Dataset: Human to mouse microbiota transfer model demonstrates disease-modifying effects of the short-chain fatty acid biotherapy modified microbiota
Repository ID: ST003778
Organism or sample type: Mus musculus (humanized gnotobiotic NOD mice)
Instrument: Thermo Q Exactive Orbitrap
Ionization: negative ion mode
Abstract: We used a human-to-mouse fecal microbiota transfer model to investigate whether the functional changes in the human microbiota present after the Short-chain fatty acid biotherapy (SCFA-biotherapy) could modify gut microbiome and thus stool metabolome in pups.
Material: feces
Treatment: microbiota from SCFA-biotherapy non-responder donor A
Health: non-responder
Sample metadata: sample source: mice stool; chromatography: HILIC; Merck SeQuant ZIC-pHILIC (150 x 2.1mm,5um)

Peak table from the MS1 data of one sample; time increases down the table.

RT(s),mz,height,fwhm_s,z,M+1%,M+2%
714,304.133,5.9e5,13,-,-,-
714,174.041,5.2e5,22,-,-,-
714,327.071,4.6e5,89,-,-,-
714,141.056,3.9e5,26,-,-,-
714,236.056,3.8e5,61,-,-,-
714,279.072,3.5e5,49,-,-,-
715,319.115,2.1e6,18,-,-,-
715,240.088,9.5e5,54,-,-,-
715,373.173,8.6e5,70,-,-,-
715,256.119,4.1e5,24,-,-,-
715,323.044,3.5e5,22,-,-,-
715,178.044,3.5e5,22,-,-,-
715,226.039,7.7e5,17,-,-,-
716,453.151,7.7e5,22,-,-,-
716,582.185,4.7e5,20,-,-,-
717,505.167,8.0e5,14,-,-,-
717,217.036,6.2e5,26,-,-,-
717,135.045,4.0e5,28,-,-,-
717,290.036,3.9e5,15,-,-,-
718,209.066,2.4e6,34,-,-,-
718,250.039,1.1e6,12,-,-,-
718,386.240,6.7e5,38,-,-,-
718,290.150,4.0e5,5,-,-,-
718,299.044,4.0e5,36,-,-,-
718,183.030,3.9e5,15,-,-,-
718,290.044,3.8e5,15,-,-,-
718,144.030,3.7e5,23,-,-,-
719,300.120,2.3e6,16,1,13,-
719,293.088,1.5e6,138,-,-,-
719,187.061,1.3e6,24,-,-,-
719,245.078,4.9e5,22,-,-,-
719,299.125,4.6e5,20,-,-,-
719,221.023,4.6e5,25,-,-,-
719,342.131,4.0e5,22,-,-,-
719,158.037,3.6e5,17,-,-,-
720,317.081,2.1e6,14,-,-,-
720,255.051,5.6e5,23,-,-,-
720,544.187,4.7e5,24,-,-,-
720,413.107,4.0e5,33,-,-,-
720,183.041,3.5e5,18,-,-,-
720,168.066,3.5e5,36,-,-,-
721,237.061,1.2e6,27,-,-,-
721,238.058,1.2e6,15,-,-,-
721,178.051,9.1e5,16,-,-,-
721,259.186,6.4e5,30,-,-,-
721,374.070,5.1e5,23,-,-,-
721,243.026,4.7e5,12,-,-,-
721,215.140,4.5e5,16,-,-,-
721,159.066,3.7e5,25,-,-,-
722,425.167,1.4e6,18,-,-,-
722,271.094,1.1e6,23,-,-,-
722,232.028,7.4e5,17,-,-,-
722,213.077,6.9e5,29,-,-,-
722,241.071,5.9e5,85,-,-,-
722,246.061,3.4e5,25,-,-,-
722,341.054,3.4e5,14,-,-,-
723,176.035,8.3e5,15,-,-,-
723,138.056,6.3e5,49,-,-,-
723,160.040,4.3e5,22,-,-,-
723,247.046,3.5e5,16,-,-,-
724,283.039,2.9e6,14,-,-,-
724,257.078,9.1e5,20,-,-,-
724,234.038,8.2e5,27,-,-,-
724,162.031,5.8e5,22,-,-,-
724,150.056,4.5e5,14,-,-,-
724,119.050,4.4e5,16,-,-,-
724,399.151,4.1e5,38,-,-,-
724,415.230,3.7e5,28,-,-,-
724,250.065,3.4e5,26,-,-,-
724,245.103,3.4e5,7,-,-,-
724,205.035,1.1e6,16,-,-,-
724,329.100,7.1e5,12,-,-,-
724,113.036,6.4e5,21,-,-,-
724,227.201,5.1e5,56,-,-,-
724,322.102,3.9e5,15,-,-,-
724,209.057,3.5e5,13,-,-,-
725,203.067,2.7e6,26,-,-,-
725,290.142,4.7e5,8,-,-,-
726,316.116,1.2e6,21,-,-,-
726,274.105,8.6e5,22,-,-,-
726,473.150,5.1e5,24,-,-,-
726,149.022,4.5e5,5,-,-,-
726,396.116,3.5e5,8,-,-,-
726,132.030,3.4e5,16,-,-,-
727,243.124,1.0e6,50,-,-,-
727,345.214,8.2e5,38,-,-,-
727,108.045,7.1e5,18,-,-,-
727,140.035,6.4e5,16,-,-,-
727,237.088,4.2e5,15,-,-,-
727,347.145,3.6e5,12,-,-,-
728,240.099,8.4e5,39,-,-,-
728,289.106,8.3e5,36,-,-,-
728,185.057,7.8e5,25,-,-,-
728,179.035,6.1e5,63,-,-,-
728,161.009,4.3e5,7,-,-,-
729,244.046,2.6e6,15,-,-,-
729,239.103,9.3e5,18,-,-,-
729,277.117,8.7e5,17,-,-,-
729,440.141,8.5e5,22,-,-,-
729,353.146,4.8e5,26,-,-,-
